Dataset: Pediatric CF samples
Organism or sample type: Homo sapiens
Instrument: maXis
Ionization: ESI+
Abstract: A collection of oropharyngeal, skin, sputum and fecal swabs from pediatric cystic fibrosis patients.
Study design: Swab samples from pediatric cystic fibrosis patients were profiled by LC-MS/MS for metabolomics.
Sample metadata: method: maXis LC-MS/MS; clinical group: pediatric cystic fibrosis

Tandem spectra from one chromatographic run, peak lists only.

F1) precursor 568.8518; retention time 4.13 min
(89.0598, 214)|(124.0798, 64)|(131.0692, 117)|(133.0853, 999)|(134.0886, 90)|(161.1214, 60)|(175.0959, 60)|(177.1119, 725)
(178.1133, 74)|(181.0471, 84)|(219.1217, 64)|(221.1391, 201)|(283.1822, 60)|(337.1001, 104)

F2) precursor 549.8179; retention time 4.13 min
(89.0607, 47)|(133.0852, 109)|(177.1121, 81)|(221.1365, 32)|(233.0758, 119)|(234.0793, 33)|(337.1025, 999)|(338.1052, 225)
(339.1119, 51)

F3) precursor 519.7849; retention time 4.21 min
(89.0610, 342)|(133.0840, 801)|(145.0496, 887)|(175.1457, 288)|(177.1105, 504)|(193.1572, 369)|(211.1676, 999)|(212.1721, 262)
(233.0767, 216)|(277.1274, 214)|(283.1055, 597)|(283.1786, 240)|(301.1127, 451)|(337.1071, 703)

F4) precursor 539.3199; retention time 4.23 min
(89.0579, 192)|(133.0868, 548)|(145.0481, 999)|(177.1115, 492)|(221.1384, 146)|(243.1146, 132)|(255.1113, 156)|(297.1213, 163)
(301.1174, 221)|(312.1353, 114)|(337.1015, 200)|(343.1621, 231)|(361.1797, 124)|(483.2820, 143)

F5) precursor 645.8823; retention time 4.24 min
(133.0849, 797)|(149.0598, 592)|(166.0878, 173)|(175.0973, 153)|(177.1125, 999)|(188.1007, 160)|(210.1140, 181)|(221.1367, 409)
(265.1635, 147)|(283.1748, 281)|(305.1348, 210)|(315.1241, 172)|(337.1047, 222)|(645.8851, 243)

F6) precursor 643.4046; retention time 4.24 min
(89.0594, 473)|(133.0869, 919)|(149.0595, 381)|(175.0977, 144)|(177.1105, 999)|(178.1136, 122)|(210.1142, 159)|(221.1386, 450)
(265.1683, 134)|(283.1760, 181)|(309.1870, 113)|(315.1229, 173)|(634.8894, 218)|(635.4237, 119)

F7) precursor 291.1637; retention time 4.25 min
(157.0730, 62)|(159.0687, 37)|(175.0817, 206)|(176.0835, 54)|(191.0555, 59)|(193.0918, 999)|(194.0935, 254)|(195.0889, 180)
(209.0681, 163)|(213.0965, 43)|(231.1076, 138)|(237.1299, 42)|(255.1389, 51)|(273.1535, 181)

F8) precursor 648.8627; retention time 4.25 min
(133.0846, 43)|(149.0588, 57)|(177.1114, 59)|(335.1811, 26)|(337.1034, 999)|(338.1068, 142)|(648.8645, 83)

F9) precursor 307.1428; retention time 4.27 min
(97.0652, 53)|(115.0403, 26)|(155.0404, 67)|(163.0966, 36)|(173.0471, 145)|(180.0074, 32)|(191.0589, 244)|(208.1118, 26)
(209.0683, 999)|(210.0710, 52)|(212.1243, 30)|(227.0780, 96)|(305.1329, 26)|(307.1457, 44)

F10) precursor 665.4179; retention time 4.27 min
(117.0897, 142)|(133.0851, 999)|(177.1119, 516)|(188.1005, 156)|(221.1365, 153)|(283.1747, 301)|(309.1943, 159)|(323.1467, 209)
(337.1028, 237)|(349.1966, 743)|(351.1793, 157)|(351.2126, 185)|(353.1989, 150)|(569.3647, 178)

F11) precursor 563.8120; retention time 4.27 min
(131.0688, 103)|(133.0847, 490)|(145.0498, 516)|(177.1110, 544)|(219.1243, 82)|(221.1370, 173)|(233.1001, 83)|(249.1486, 137)
(250.1523, 78)|(277.1348, 91)|(335.1818, 81)|(337.1039, 999)|(338.1012, 216)|(365.1369, 151)

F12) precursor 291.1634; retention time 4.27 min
(175.0785, 240)|(191.0609, 146)|(193.0905, 999)|(194.0936, 146)|(195.0909, 101)|(209.0684, 76)|(231.1086, 113)|(232.0835, 76)
(232.1075, 62)|(237.1348, 62)|(238.1351, 73)|(255.1407, 188)|(273.1508, 61)|(274.1548, 72)

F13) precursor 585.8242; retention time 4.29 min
(89.0594, 170)|(133.0845, 773)|(145.0500, 999)|(166.0876, 122)|(177.1122, 695)|(188.1042, 170)|(199.1225, 119)|(221.1366, 153)
(232.1289, 219)|(233.0992, 173)|(277.1229, 143)|(283.1699, 138)|(298.1747, 111)|(337.1086, 134)

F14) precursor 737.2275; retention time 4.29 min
(127.0358, 27)|(175.0369, 158)|(207.0644, 999)|(208.0666, 139)|(209.0677, 40)|(219.0629, 27)|(269.0797, 23)|(351.1049, 116)
(365.1440, 28)|(367.2063, 21)|(369.1151, 80)|(397.2285, 26)|(435.2268, 21)|(565.7446, 22)

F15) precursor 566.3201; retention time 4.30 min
(89.0609, 157)|(133.0874, 223)|(145.0482, 183)|(177.1106, 198)|(227.0948, 107)|(233.0973, 163)|(249.1520, 193)|(263.1377, 147)
(268.1576, 100)|(323.1436, 152)|(332.1310, 106)|(337.1074, 999)|(365.1360, 154)|(406.1954, 103)

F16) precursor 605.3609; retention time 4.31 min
(89.0576, 159)|(133.0845, 686)|(145.0497, 999)|(175.0952, 126)|(177.1117, 525)|(189.0749, 124)|(221.1366, 192)|(277.1273, 140)
(283.1737, 108)|(293.1651, 134)|(337.1043, 388)|(359.1611, 331)|(365.1381, 217)|(596.8424, 114)

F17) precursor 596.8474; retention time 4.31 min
(89.0588, 154)|(113.0599, 111)|(133.0868, 615)|(145.0489, 999)|(155.0970, 162)|(177.1108, 675)|(189.0727, 184)|(221.1366, 334)
(233.1000, 223)|(277.1270, 153)|(337.1027, 322)|(338.1080, 153)|(365.1341, 108)|(464.1930, 107)

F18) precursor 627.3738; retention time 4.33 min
(133.0855, 606)|(145.0491, 999)|(146.0511, 210)|(177.1116, 742)|(188.1042, 162)|(221.1345, 273)|(233.1011, 424)|(265.1641, 151)
(277.1253, 220)|(283.1699, 140)|(337.0975, 144)|(353.2164, 145)|(365.1379, 183)|(627.3677, 136)

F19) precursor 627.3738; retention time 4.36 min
(133.0847, 339)|(145.0471, 429)|(166.0900, 165)|(177.1107, 262)|(188.1041, 155)|(311.1416, 202)|(331.1450, 132)|(337.0988, 389)
(338.1001, 141)|(365.1347, 254)|(427.2050, 999)|(428.2024, 226)|(443.1954, 338)|(627.3682, 217)

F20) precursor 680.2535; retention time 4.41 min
(335.1845, 35)|(337.1020, 593)|(337.1801, 21)|(338.1060, 84)|(351.2063, 27)|(363.1770, 21)|(365.1345, 999)|(366.1367, 260)
(367.1419, 29)|(367.2104, 22)|(501.1734, 21)|(633.2170, 30)

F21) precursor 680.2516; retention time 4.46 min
(335.1770, 39)|(337.1036, 472)|(338.1052, 88)|(349.1986, 26)|(352.2156, 21)|(365.1345, 999)|(365.2213, 21)|(366.1379, 228)
(367.1400, 45)|(633.2253, 28)

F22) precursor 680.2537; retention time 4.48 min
(301.1242, 21)|(335.1819, 78)|(336.1857, 20)|(337.1031, 483)|(338.1069, 95)|(363.1763, 22)|(365.1344, 999)|(365.1906, 23)
(366.1380, 249)|(367.1389, 27)|(367.2130, 37)

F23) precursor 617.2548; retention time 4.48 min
(267.1500, 123)|(305.1355, 121)|(337.1049, 277)|(343.1629, 440)|(359.1549, 150)|(365.1481, 149)|(373.1765, 575)|(374.1806, 187)
(462.1999, 127)|(465.1770, 155)|(589.3169, 142)|(611.2946, 118)|(615.2386, 246)|(617.2521, 999)

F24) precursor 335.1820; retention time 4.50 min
(105.0348, 314)|(106.0374, 154)|(149.0599, 268)|(150.0643, 77)|(179.1408, 46)|(197.0097, 78)|(201.0551, 50)|(209.0691, 62)
(217.0723, 48)|(236.0556, 50)|(244.1266, 67)|(249.0444, 49)|(277.1376, 48)|(335.1814, 999)

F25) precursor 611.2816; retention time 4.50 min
(202.0850, 90)|(267.1532, 102)|(279.1458, 58)|(293.1675, 58)|(295.1470, 57)|(295.1848, 58)|(297.1603, 65)|(337.1045, 93)
(365.1450, 999)|(366.1475, 128)|(489.2204, 69)|(490.2304, 114)|(609.3255, 71)|(611.2844, 323)

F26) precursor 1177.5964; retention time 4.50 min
(145.0876, 23)|(261.1520, 25)|(360.2272, 24)|(404.1626, 22)|(569.2383, 22)|(587.2834, 87)|(589.3010, 999)|(590.3049, 293)
(591.3039, 135)|(681.2425, 26)|(754.2400, 22)|(779.2490, 23)|(955.6531, 22)|(1081.6135, 29)

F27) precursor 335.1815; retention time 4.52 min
(91.0531, 40)|(105.0324, 106)|(106.0389, 66)|(147.0811, 34)|(149.0577, 175)|(150.0635, 154)|(177.0709, 37)|(203.0365, 30)
(205.0720, 29)|(246.1127, 29)|(249.1133, 32)|(274.2137, 44)|(333.1671, 50)|(335.1813, 999)

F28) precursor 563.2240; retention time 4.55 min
(249.1047, 169)|(249.1444, 27)|(250.1137, 32)|(285.1143, 24)|(335.1795, 251)|(336.1831, 39)|(337.1037, 999)|(337.1968, 23)
(338.1088, 197)|(339.1073, 32)|(365.1397, 22)

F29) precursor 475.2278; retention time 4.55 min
(137.1335, 44)|(159.1004, 62)|(233.0779, 142)|(249.1109, 999)|(250.1112, 135)|(251.1237, 50)|(267.1020, 73)|(267.1494, 90)
(283.0872, 85)|(285.1148, 77)|(301.0941, 154)|(356.2729, 48)|(472.7620, 43)|(475.2227, 59)

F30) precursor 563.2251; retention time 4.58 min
(191.1043, 44)|(213.0832, 41)|(217.0784, 165)|(218.0904, 55)|(249.1092, 172)|(251.1219, 71)|(285.1218, 64)|(301.1060, 42)
(333.1667, 47)|(335.1726, 73)|(337.1028, 999)|(338.1086, 149)|(358.1889, 47)|(365.1310, 72)

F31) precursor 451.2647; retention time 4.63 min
(111.0827, 99)|(123.0804, 126)|(153.0900, 131)|(156.0755, 186)|(160.1263, 87)|(223.0900, 104)|(240.1008, 103)|(243.0709, 90)
(251.1253, 163)|(406.3220, 91)|(430.3324, 145)|(431.2469, 112)|(449.2450, 489)|(451.2628, 999)

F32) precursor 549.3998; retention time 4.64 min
(149.0610, 38)|(158.0921, 40)|(175.1194, 74)|(233.0773, 68)|(233.2054, 29)|(234.0781, 46)|(309.2016, 42)|(337.1014, 736)
(338.1057, 121)|(339.2656, 51)|(355.0975, 59)|(393.1925, 35)|(428.2774, 41)|(549.3977, 999)

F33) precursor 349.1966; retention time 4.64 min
(107.0870, 151)|(109.1050, 97)|(121.0667, 114)|(147.0841, 124)|(147.1122, 101)|(148.1084, 104)|(149.0960, 111)|(173.0965, 103)
(215.0209, 101)|(267.1181, 104)|(317.1335, 117)|(331.1882, 128)|(332.2106, 129)|(349.1945, 999)

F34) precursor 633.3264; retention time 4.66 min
(180.0993, 42)|(337.0995, 49)|(365.1326, 72)|(386.1829, 68)|(387.1907, 999)|(388.1940, 247)|(462.2090, 57)|(463.2085, 78)
(464.2085, 83)|(465.2230, 80)|(466.2267, 56)|(509.2484, 46)|(510.2634, 89)|(511.2627, 111)

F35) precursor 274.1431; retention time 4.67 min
(105.0369, 125)|(105.0719, 202)|(115.0551, 999)|(116.0597, 508)|(119.0475, 138)|(123.0449, 298)|(127.0063, 139)|(133.0644, 384)
(143.0497, 459)|(147.0442, 589)|(161.0615, 401)|(171.0451, 523)|(189.0527, 735)|(190.0540, 336)

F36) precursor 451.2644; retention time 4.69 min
(110.0688, 174)|(121.0660, 82)|(123.0869, 100)|(161.0522, 64)|(165.0929, 84)|(204.0818, 87)|(251.1298, 70)|(267.0484, 69)
(333.1642, 68)|(335.1846, 267)|(433.2532, 156)|(448.2979, 72)|(449.2440, 317)|(451.2660, 999)

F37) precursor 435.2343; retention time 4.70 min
(177.0897, 653)|(193.1198, 486)|(195.1211, 501)|(207.0662, 594)|(224.1002, 489)|(231.1164, 792)|(233.0833, 517)|(293.0613, 588)
(321.1748, 526)|(335.1832, 869)|(382.3116, 526)|(417.2577, 504)|(433.2167, 786)|(433.2578, 999)

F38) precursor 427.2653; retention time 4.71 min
(105.0351, 98)|(111.0847, 108)|(123.0818, 111)|(133.0997, 97)|(165.0929, 85)|(182.1236, 79)|(209.0812, 97)|(231.0977, 122)
(233.0839, 136)|(247.1002, 88)|(253.1041, 84)|(335.2148, 90)|(425.2188, 355)|(427.2656, 999)

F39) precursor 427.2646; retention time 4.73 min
(149.0120, 41)|(161.1363, 24)|(167.1032, 23)|(205.1221, 26)|(209.0821, 21)|(247.0998, 32)|(249.0651, 28)|(257.0853, 23)
(269.1052, 24)|(285.1159, 38)|(351.1832, 26)|(377.2457, 22)|(425.2137, 108)|(427.2636, 999)

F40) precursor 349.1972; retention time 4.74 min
(95.0863, 101)|(105.0675, 208)|(129.0724, 114)|(131.0854, 76)|(145.0984, 119)|(161.1343, 77)|(174.0347, 67)|(211.0274, 73)
(215.0237, 68)|(226.0809, 67)|(233.0950, 91)|(235.0281, 91)|(235.0616, 67)|(349.1975, 999)

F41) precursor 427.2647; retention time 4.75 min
(107.0853, 68)|(125.0611, 40)|(137.0946, 47)|(139.0771, 40)|(201.0856, 36)|(247.0824, 63)|(249.0682, 45)|(269.1341, 38)
(275.1245, 36)|(287.1228, 59)|(332.1575, 34)|(367.1801, 38)|(425.2101, 41)|(427.2653, 999)

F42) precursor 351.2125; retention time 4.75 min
(125.0610, 68)|(135.1194, 75)|(145.0987, 79)|(163.1096, 74)|(171.0722, 63)|(187.1101, 74)|(191.1187, 67)|(221.1032, 97)
(225.1081, 67)|(233.1258, 79)|(251.1206, 109)|(320.2054, 67)|(349.1965, 999)|(351.2108, 161)

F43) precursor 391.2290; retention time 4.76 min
(105.0400, 623)|(119.0834, 839)|(121.1026, 703)|(135.0750, 605)|(141.0920, 574)|(143.1037, 644)|(171.1044, 578)|(213.1085, 751)
(217.1421, 790)|(231.1213, 609)|(233.0807, 999)|(273.1031, 686)|(389.1898, 905)|(389.2521, 738)

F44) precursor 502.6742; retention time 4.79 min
(158.1163, 43)|(207.1320, 29)|(261.1086, 999)|(262.1118, 535)|(263.1158, 112)|(265.1400, 57)|(265.1774, 130)|(266.1809, 25)
(267.1560, 58)|(309.1507, 20)|(355.2616, 23)

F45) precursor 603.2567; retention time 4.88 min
(261.1086, 327)|(262.1101, 47)|(363.1775, 51)|(365.1350, 999)|(365.1975, 24)|(366.1374, 225)|(367.1432, 27)|(367.1748, 31)
(367.2096, 28)

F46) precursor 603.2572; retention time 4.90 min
(261.1086, 371)|(262.1120, 74)|(363.1712, 23)|(365.1346, 999)|(366.1383, 215)|(367.1380, 57)|(367.1967, 38)|(480.2085, 28)
(481.2174, 21)

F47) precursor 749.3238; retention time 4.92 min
(271.0121, 32)|(357.2769, 50)|(359.0698, 27)|(375.0403, 346)|(376.0454, 53)|(377.0348, 32)|(393.0513, 999)|(394.0530, 125)
(395.0512, 64)

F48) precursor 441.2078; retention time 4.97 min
(105.0685, 41)|(123.0489, 40)|(125.0960, 43)|(129.0918, 50)|(135.1167, 72)|(147.0779, 52)|(173.1013, 43)|(195.1002, 44)
(203.1120, 47)|(215.0756, 70)|(225.1127, 58)|(233.0833, 88)|(271.1096, 45)|(441.2058, 999)

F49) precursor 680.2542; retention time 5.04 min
(337.1030, 495)|(338.1089, 86)|(353.2065, 22)|(353.2319, 28)|(365.1341, 999)|(365.1881, 36)|(366.1381, 192)|(367.1382, 27)
(369.2030, 27)

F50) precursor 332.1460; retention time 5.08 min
(81.0693, 31)|(105.0341, 635)|(106.0371, 30)|(107.0872, 25)|(149.0599, 999)|(150.0624, 110)|(191.1098, 26)|(203.0605, 32)
(224.0891, 24)|(231.0508, 55)|(232.0926, 25)|(239.1168, 26)|(245.1096, 68)|(246.1139, 29)

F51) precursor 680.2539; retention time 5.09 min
(337.1031, 527)|(338.1051, 111)|(351.2136, 22)|(363.1785, 20)|(365.1341, 999)|(366.1376, 190)

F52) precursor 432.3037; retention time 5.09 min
(81.0661, 731)|(143.0607, 584)|(165.1251, 674)|(175.1113, 532)|(191.1046, 501)|(194.1590, 541)|(207.1367, 545)|(217.0658, 796)
(226.1033, 558)|(254.1950, 778)|(261.1056, 999)|(354.1719, 662)|(371.2226, 670)|(414.2727, 571)

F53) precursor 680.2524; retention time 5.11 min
(337.1034, 566)|(338.1059, 118)|(351.2116, 20)|(363.1850, 34)|(365.1344, 999)|(365.1977, 55)|(366.1374, 274)|(367.1454, 57)
(367.2099, 22)

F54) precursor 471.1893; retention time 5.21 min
(209.0509, 132)|(227.0585, 371)|(227.1280, 138)|(233.0782, 153)|(245.0690, 999)|(245.1358, 129)|(259.0854, 115)|(261.1070, 257)
(263.0797, 499)|(275.1263, 101)|(283.0851, 170)|(301.0918, 460)|(319.1037, 184)|(471.1927, 687)

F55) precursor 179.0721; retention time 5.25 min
(105.0335, 56)|(106.0439, 58)|(107.0501, 999)|(123.0140, 63)|(131.0522, 64)|(145.0631, 53)|(147.0287, 121)|(147.0794, 82)
(171.0280, 54)|(177.1329, 61)

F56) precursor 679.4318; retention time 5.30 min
(213.1490, 26)|(337.1052, 438)|(338.1051, 95)|(339.1133, 27)|(349.1961, 40)|(351.2129, 361)|(352.2177, 59)|(353.2280, 262)
(363.1837, 31)|(365.1336, 999)|(366.1367, 205)|(371.2245, 36)|(387.2081, 24)|(677.3829, 39)

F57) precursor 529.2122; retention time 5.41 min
(161.1333, 147)|(395.2242, 554)|(396.2279, 149)|(413.2333, 999)|(414.2444, 190)|(431.2500, 339)|(477.2146, 294)|(493.1883, 745)
(494.1920, 255)|(495.2282, 547)|(511.1978, 660)|(512.2050, 156)|(513.2337, 184)|(529.2137, 227)

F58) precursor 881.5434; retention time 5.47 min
(355.2603, 897)|(356.2648, 268)|(357.2751, 403)|(358.2781, 125)|(373.2727, 999)|(374.2778, 261)|(375.2789, 55)|(391.2803, 76)
(399.3195, 67)|(417.3304, 89)|(469.2373, 189)|(470.2360, 117)|(474.2698, 58)|(632.4099, 52)

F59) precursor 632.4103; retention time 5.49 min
(337.2495, 54)|(355.2617, 999)|(356.2643, 270)|(357.2664, 47)|(373.2713, 417)|(374.2752, 98)|(419.2654, 44)|(428.2672, 86)
(431.2783, 80)|(437.2744, 44)|(447.2380, 103)|(465.2507, 99)|(623.4035, 83)|(632.4097, 52)

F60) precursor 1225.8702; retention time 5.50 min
(355.2614, 166)|(356.2655, 41)|(373.2725, 480)|(374.2765, 132)|(391.2824, 49)|(781.5605, 26)|(782.5673, 22)|(799.5704, 105)
(800.5756, 54)|(817.5807, 999)|(818.5846, 526)|(819.5870, 134)

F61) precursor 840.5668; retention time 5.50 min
(355.2618, 79)|(356.2655, 43)|(373.2716, 54)|(374.2764, 42)|(375.2839, 25)|(431.2753, 999)|(432.2784, 305)|(433.2839, 56)
(449.2865, 102)|(450.2888, 35)|(840.5656, 42)

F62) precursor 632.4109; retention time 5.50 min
(337.1035, 108)|(355.2613, 999)|(356.2673, 267)|(373.2704, 427)|(374.2829, 82)|(428.2684, 91)|(428.7697, 55)|(431.2773, 95)
(437.2657, 46)|(447.2465, 54)|(465.2483, 107)|(483.2667, 89)|(506.2225, 51)|(623.9048, 66)

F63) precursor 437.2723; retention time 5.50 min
(211.0936, 67)|(213.1591, 63)|(227.1213, 62)|(245.1513, 68)|(259.1664, 53)|(355.2619, 999)|(356.2614, 222)|(357.2696, 66)
(409.1814, 73)|(410.2608, 47)|(419.2801, 53)|(427.1866, 51)|(435.2328, 178)|(435.2690, 139)

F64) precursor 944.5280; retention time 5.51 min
(141.0172, 97)|(203.1787, 90)|(221.1898, 70)|(247.2046, 70)|(305.0836, 72)|(383.3310, 72)|(405.3495, 67)|(423.3594, 911)
(424.3649, 308)|(441.3713, 999)|(442.3735, 389)|(599.3906, 209)|(600.3944, 91)|(617.3968, 87)

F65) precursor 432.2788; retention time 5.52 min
(105.0720, 92)|(109.0990, 104)|(125.0948, 103)|(133.1005, 167)|(227.1253, 139)|(231.0548, 128)|(231.0987, 90)|(314.1349, 183)
(315.1256, 90)|(332.1387, 176)|(333.1401, 136)|(334.1660, 91)|(429.2244, 90)|(432.2777, 999)

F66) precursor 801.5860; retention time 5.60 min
(177.1640, 177)|(203.1799, 147)|(355.2634, 999)|(356.2646, 410)|(357.2773, 560)|(358.2766, 366)|(373.2717, 670)|(374.2755, 326)
(409.2512, 260)|(423.3619, 363)|(441.3702, 262)|(442.3671, 226)|(443.3720, 213)|(599.3915, 162)

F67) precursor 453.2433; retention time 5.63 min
(133.0988, 163)|(201.1615, 242)|(215.1759, 164)|(357.2762, 472)|(379.2471, 425)|(380.2595, 153)|(395.2226, 253)|(397.2555, 168)
(413.2355, 270)|(431.2445, 280)|(433.2813, 387)|(434.2885, 248)|(449.2480, 147)|(453.2432, 999)

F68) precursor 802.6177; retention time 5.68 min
(339.2679, 41)|(355.2619, 39)|(357.2773, 999)|(358.2809, 239)|(359.2848, 36)|(392.3138, 60)|(410.3241, 112)|(413.2358, 40)
(415.2818, 58)|(431.2460, 53)|(449.2567, 56)|(769.5082, 29)|(787.5175, 54)|(788.5179, 37)

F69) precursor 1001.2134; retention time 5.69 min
(357.2768, 999)|(358.2811, 199)|(375.2861, 110)|(415.2774, 121)|(611.4170, 124)|(611.9327, 81)|(786.5511, 161)|(787.0513, 120)
(787.5206, 103)|(795.5547, 142)|(796.0688, 121)|(804.5696, 189)|(805.0652, 218)|(805.5700, 110)

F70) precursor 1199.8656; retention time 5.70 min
(357.2787, 221)|(415.2796, 999)|(416.2825, 271)|(611.4190, 120)|(611.9332, 108)|(804.5649, 229)|(805.0673, 162)|(805.5741, 174)
(806.0693, 97)|(807.5743, 682)|(808.5745, 431)|(809.5830, 108)|(1000.7277, 138)|(1001.7109, 173)

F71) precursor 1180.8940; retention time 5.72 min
(339.2665, 28)|(357.2769, 999)|(358.2804, 294)|(359.2821, 37)|(375.2870, 275)|(376.2917, 80)|(749.5677, 40)|(750.5737, 27)
(767.5801, 29)|(785.5864, 25)

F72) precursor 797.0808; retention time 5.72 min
(339.2715, 44)|(355.2591, 62)|(357.2761, 999)|(358.2796, 302)|(359.2758, 36)|(397.2666, 231)|(398.2755, 61)|(409.2545, 348)
(410.2604, 100)|(411.2687, 65)|(415.2802, 266)|(416.2839, 50)|(771.5374, 61)|(789.5576, 52)

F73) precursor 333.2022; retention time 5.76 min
(105.0335, 678)|(106.0378, 75)|(121.1020, 21)|(149.0596, 999)|(149.0987, 22)|(150.0620, 132)|(189.0478, 25)|(203.0612, 21)
(204.0662, 21)|(245.1050, 77)|(279.2297, 21)|(289.1629, 22)|(314.1450, 25)|(333.1986, 33)

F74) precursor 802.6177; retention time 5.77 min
(335.2000, 149)|(353.2170, 148)|(354.2155, 154)|(355.2169, 149)|(355.2575, 205)|(357.2791, 999)|(358.2831, 123)|(408.2149, 113)
(409.2491, 893)|(410.2511, 228)|(410.3209, 249)|(414.2971, 125)|(415.2780, 204)|(419.1929, 204)

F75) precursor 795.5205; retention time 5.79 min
(155.0742, 107)|(173.0797, 55)|(395.2346, 37)|(405.2240, 61)|(406.2187, 49)|(407.1630, 38)|(407.2359, 40)|(409.2524, 999)
(410.2592, 281)|(411.2642, 217)|(412.2691, 41)|(482.2242, 38)|(483.2410, 56)|(793.4014, 41)

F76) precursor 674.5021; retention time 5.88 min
(133.0854, 286)|(135.0778, 121)|(149.0557, 282)|(163.0755, 999)|(286.1451, 208)|(331.1852, 211)|(333.2009, 222)|(334.2077, 125)
(335.1829, 125)|(335.2165, 185)|(337.1002, 305)|(362.1947, 122)|(365.1332, 791)|(639.4697, 145)

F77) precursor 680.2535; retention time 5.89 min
(335.2204, 24)|(337.1035, 471)|(338.1086, 75)|(354.1968, 20)|(355.2096, 22)|(365.1340, 999)|(365.2256, 24)|(366.1367, 240)
(367.1424, 30)|(367.2082, 32)

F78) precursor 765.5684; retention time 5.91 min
(155.0710, 53)|(215.1769, 58)|(221.1504, 73)|(337.2493, 73)|(355.2632, 443)|(356.2655, 122)|(357.2757, 999)|(358.2847, 238)
(373.2725, 474)|(374.2791, 144)|(391.2850, 206)|(392.2815, 85)|(409.2566, 108)|(763.4576, 48)

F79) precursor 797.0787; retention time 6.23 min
(155.0716, 45)|(357.2761, 999)|(358.2827, 230)|(359.2823, 57)|(407.2357, 122)|(413.1805, 46)|(415.2804, 271)|(433.2999, 57)
(434.2892, 53)|(771.5354, 65)|(789.5627, 61)|(791.5506, 42)|(793.4734, 51)|(795.4448, 53)

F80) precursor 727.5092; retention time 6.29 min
(149.0608, 28)|(295.2210, 23)|(333.2037, 27)|(335.2168, 999)|(336.2213, 206)|(337.1036, 168)|(337.2320, 154)|(338.2176, 26)
(339.2495, 27)|(353.2094, 52)|(357.2834, 47)|(366.1327, 28)|(405.2252, 26)|(725.3773, 28)

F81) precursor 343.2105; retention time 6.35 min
(95.0836, 54)|(105.0339, 999)|(106.0374, 86)|(119.0837, 47)|(135.1159, 46)|(149.0598, 65)|(160.9868, 56)|(163.0758, 272)
(164.1021, 45)|(193.1698, 37)|(199.0632, 101)|(200.9889, 58)|(212.9831, 98)|(259.0857, 36)

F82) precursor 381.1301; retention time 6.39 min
(105.0383, 87)|(149.0605, 358)|(159.0696, 62)|(161.1339, 96)|(163.0146, 66)|(178.9991, 65)|(193.0836, 58)|(199.0482, 107)
(225.0623, 120)|(235.0420, 59)|(251.0750, 69)|(293.0441, 60)|(316.9991, 65)|(381.1274, 999)

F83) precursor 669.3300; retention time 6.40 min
(337.1045, 92)|(353.0765, 409)|(354.0821, 85)|(355.0763, 87)|(355.2147, 145)|(357.2468, 125)|(359.1732, 52)|(371.2094, 45)
(373.2253, 999)|(374.2279, 120)|(389.2185, 45)|(391.2368, 329)|(392.2371, 74)|(669.3344, 136)

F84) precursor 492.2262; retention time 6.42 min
(105.0344, 92)|(149.0594, 201)|(184.0740, 46)|(273.0788, 34)|(334.0953, 999)|(335.0966, 86)|(336.0920, 29)|(371.0773, 55)
(389.0881, 36)|(475.1042, 119)|(476.1097, 42)

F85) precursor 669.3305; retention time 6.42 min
(282.2808, 223)|(337.1034, 659)|(338.1066, 301)|(353.0774, 991)|(353.1999, 223)|(354.0769, 170)|(355.2146, 199)|(359.1819, 156)
(371.2299, 104)|(373.2238, 999)|(374.2231, 212)|(391.2333, 370)|(667.3135, 159)|(667.3814, 123)

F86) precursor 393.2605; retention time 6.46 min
(119.0870, 127)|(135.1151, 204)|(139.0759, 119)|(146.1016, 103)|(147.1101, 101)|(197.0098, 175)|(215.0249, 162)|(217.0781, 97)
(222.0741, 108)|(303.1461, 107)|(309.1038, 112)|(335.1871, 191)|(337.2216, 167)|(393.2582, 999)

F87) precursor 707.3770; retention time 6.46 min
(334.0986, 21)|(335.2159, 22)|(337.1030, 802)|(337.2338, 38)|(338.1064, 168)|(353.1678, 24)|(365.1329, 65)|(393.2596, 999)
(394.2631, 212)|(395.2707, 31)|(705.5330, 69)

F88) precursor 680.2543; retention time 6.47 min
(337.1038, 504)|(338.1067, 116)|(365.1346, 999)|(366.1388, 276)|(367.1388, 31)

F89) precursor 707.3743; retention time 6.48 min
(149.0585, 46)|(227.1249, 37)|(337.1029, 578)|(337.2322, 55)|(338.1060, 148)|(365.1367, 120)|(366.1375, 35)|(371.2393, 47)
(390.2315, 36)|(391.2074, 51)|(391.2433, 82)|(393.2586, 999)|(394.2603, 174)|(705.5154, 39)

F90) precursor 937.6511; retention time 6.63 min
(205.1604, 50)|(221.1535, 56)|(247.1671, 88)|(405.3134, 229)|(406.3150, 95)|(407.3310, 29)|(423.3231, 999)|(424.3269, 370)
(425.3380, 113)|(433.3057, 54)|(451.3171, 395)|(452.3212, 147)|(469.3288, 569)|(470.3337, 163)

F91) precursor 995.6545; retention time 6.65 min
(155.0692, 22)|(487.3408, 78)|(488.3524, 26)|(509.3218, 999)|(509.4163, 21)|(510.3252, 366)|(511.3331, 45)|(527.3322, 137)
(528.3400, 39)|(749.4800, 25)|(750.4785, 23)
